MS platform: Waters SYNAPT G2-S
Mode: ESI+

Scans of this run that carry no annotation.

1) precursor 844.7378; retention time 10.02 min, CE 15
70.065 51
129.101 46
497.767 37
631.526 34
639.047 29
645.037 30
741.311 100
768.402 39
782.769 39
785.059 34
822.168 47
829.951 29
834.249 35
841.589 30

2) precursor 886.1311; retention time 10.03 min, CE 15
84.083 69
681.350 63
718.349 79
770.876 79
798.192 68
807.323 91
808.573 67
808.908 86
813.267 89
846.733 100
866.293 64
870.673 64
879.449 72
882.328 71

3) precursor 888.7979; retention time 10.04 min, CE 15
57.003 61
134.914 81
203.122 67
751.258 97
784.041 89
839.401 100
839.580 46
852.594 51
856.518 84
864.034 52
864.111 98
866.088 49
869.564 56
880.415 56

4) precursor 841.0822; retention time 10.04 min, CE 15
86.097 51
120.081 69
129.104 43
458.306 63
628.335 52
737.635 41
774.169 71
778.570 74
781.046 43
804.249 43
826.160 77
831.973 52
837.659 100
839.207 61

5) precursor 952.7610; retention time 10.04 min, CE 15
748.009 100
829.023 54
862.850 57
904.359 54
904.416 50
910.200 46
913.969 58
922.641 53
925.149 67
926.592 60
929.954 83
935.963 52
941.684 64
950.097 81

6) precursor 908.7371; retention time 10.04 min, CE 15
120.081 31
736.227 38
768.955 32
808.968 28
823.516 47
828.163 52
834.182 41
836.005 60
841.762 100
853.211 29
868.929 35
874.447 74
884.611 37
898.509 78

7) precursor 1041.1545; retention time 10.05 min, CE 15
789.835 24
844.500 39
883.989 29
925.323 27
970.519 44
974.628 42
976.651 27
977.180 27
1012.918 32
1017.063 36
1021.266 44
1034.262 60
1039.015 100
1039.492 29

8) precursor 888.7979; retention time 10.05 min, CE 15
364.062 58
715.371 67
744.071 36
757.284 100
760.617 37
768.602 35
769.953 65
793.300 41
824.049 35
824.846 36
849.830 94
853.142 45
862.091 62
886.898 49

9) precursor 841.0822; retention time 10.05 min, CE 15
84.081 73
86.096 77
129.103 65
136.076 100
525.041 56
673.237 63
710.015 83
721.702 67
775.010 65
775.868 60
794.651 57
808.395 56
823.804 63
830.921 71

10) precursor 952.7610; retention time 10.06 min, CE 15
473.697 63
751.418 86
811.422 52
850.428 62
892.503 48
899.335 100
901.555 56
914.005 49
924.777 56
936.230 51
942.816 72
945.147 58
945.391 49
950.637 76

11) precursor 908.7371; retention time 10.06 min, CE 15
675.070 61
737.897 100
749.588 61
758.031 52
789.516 49
798.450 90
808.718 79
820.488 49
868.951 77
881.164 71
893.417 50
894.286 59
902.986 53
903.906 61

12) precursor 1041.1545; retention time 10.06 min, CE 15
537.003 66
798.522 98
806.920 65
844.972 74
893.972 81
902.018 74
911.769 63
965.846 77
995.298 77
1009.404 71
1009.710 90
1018.875 92
1021.698 70
1037.841 100

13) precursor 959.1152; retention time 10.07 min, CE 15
136.116 80
819.191 92
863.764 77
864.942 85
865.265 66
872.318 93
901.774 74
908.748 58
923.255 81
937.040 73
943.265 62
944.778 56
947.290 73
952.945 100

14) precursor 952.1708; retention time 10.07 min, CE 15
662.836 92
772.398 58
785.267 50
799.799 48
818.354 51
820.142 49
861.956 57
886.122 54
891.031 100
927.650 87
944.601 71
946.147 54
948.309 62
949.378 47

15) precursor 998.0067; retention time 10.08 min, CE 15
655.157 31
733.978 39
806.681 100
807.453 35
862.662 58
872.253 43
923.129 31
957.644 59
983.333 29
990.949 35
991.322 48
992.945 57
994.214 33
994.564 45

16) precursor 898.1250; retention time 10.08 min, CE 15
617.475 67
719.997 67
770.244 100
793.765 86
804.063 73
809.893 68
816.937 68
832.983 73
842.788 67
843.428 64
872.048 69
875.182 71
891.725 92
893.979 92

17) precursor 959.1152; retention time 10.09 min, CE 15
183.111 34
271.306 62
757.933 36
764.051 38
783.185 34
812.433 39
853.526 33
867.583 100
893.182 61
901.916 93
921.987 33
934.481 48
942.196 34
954.354 51

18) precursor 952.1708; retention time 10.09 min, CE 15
777.945 59
801.982 37
827.058 43
863.213 53
893.693 100
907.228 53
921.910 54
922.092 40
938.630 65
940.562 52
941.823 65
944.293 47
949.358 51
950.578 64

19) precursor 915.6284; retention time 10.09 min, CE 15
621.166 50
650.506 67
659.550 59
730.399 63
731.389 59
796.734 53
843.434 49
888.024 47
892.868 48
893.682 59
897.911 54
900.978 49
901.071 62
905.603 100

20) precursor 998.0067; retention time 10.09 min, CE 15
340.085 60
648.927 65
666.123 55
757.264 100
761.668 49
762.651 63
768.790 49
798.210 56
824.111 72
865.200 51
877.928 78
880.946 52
931.567 57
966.206 58

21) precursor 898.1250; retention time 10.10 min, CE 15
86.096 43
120.082 39
129.100 33
585.716 34
715.177 45
794.731 41
809.733 100
812.200 36
826.196 34
864.311 39
869.164 38
871.069 31
871.216 30
892.894 32

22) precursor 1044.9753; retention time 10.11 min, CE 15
862.801 100
868.752 70
876.971 71
897.671 66
911.233 90
913.449 65
960.215 78
964.182 76
973.953 73
975.082 93
976.728 67
986.648 65
1016.655 92
1028.542 71

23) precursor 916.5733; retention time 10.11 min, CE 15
100.998 100
626.842 23
726.216 21
792.402 19
825.663 26
825.992 39
826.404 33
841.876 45
860.473 22
863.439 20
866.808 21
885.354 41
909.012 18
912.542 19

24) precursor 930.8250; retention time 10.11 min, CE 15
685.703 85
701.358 53
727.685 56
748.253 85
776.002 45
807.286 54
849.036 49
850.865 40
855.641 37
855.820 100
897.897 55
903.082 47
918.849 63
929.137 91

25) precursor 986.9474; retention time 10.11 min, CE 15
506.435 64
804.283 58
846.841 79
847.254 87
850.210 54
850.871 60
882.313 100
890.147 73
898.172 66
917.599 78
932.986 63
969.843 63
977.022 61
986.946 71

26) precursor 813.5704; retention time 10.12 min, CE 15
86.097 49
129.068 52
177.924 55
184.075 48
557.530 51
581.305 51
612.001 58
681.822 96
736.190 100
736.588 62
741.561 84
759.579 66
809.217 49
809.866 70

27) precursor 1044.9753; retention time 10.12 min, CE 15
120.081 79
745.871 48
758.600 58
831.960 66
840.404 53
858.448 77
867.966 60
874.384 87
891.581 53
944.977 48
973.172 100
999.024 56
1004.901 75
1008.121 48

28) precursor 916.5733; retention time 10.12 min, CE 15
325.188 66
658.971 100
717.776 62
718.911 69
742.099 57
788.180 95
818.975 61
832.603 68
843.666 53
847.216 68
861.487 68
874.602 78
882.449 69
907.374 53

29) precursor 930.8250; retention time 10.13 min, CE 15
659.097 58
728.949 56
748.286 91
802.918 78
815.424 54
839.922 82
844.112 100
904.439 73
910.100 66
919.739 80
925.409 83
926.200 99
926.612 54
926.862 68

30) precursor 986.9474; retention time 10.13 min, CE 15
771.958 30
814.436 35
852.753 31
883.073 37
902.953 50
921.117 100
921.410 35
924.137 28
948.308 65
953.422 30
959.624 30
969.269 26
983.975 26
985.381 36
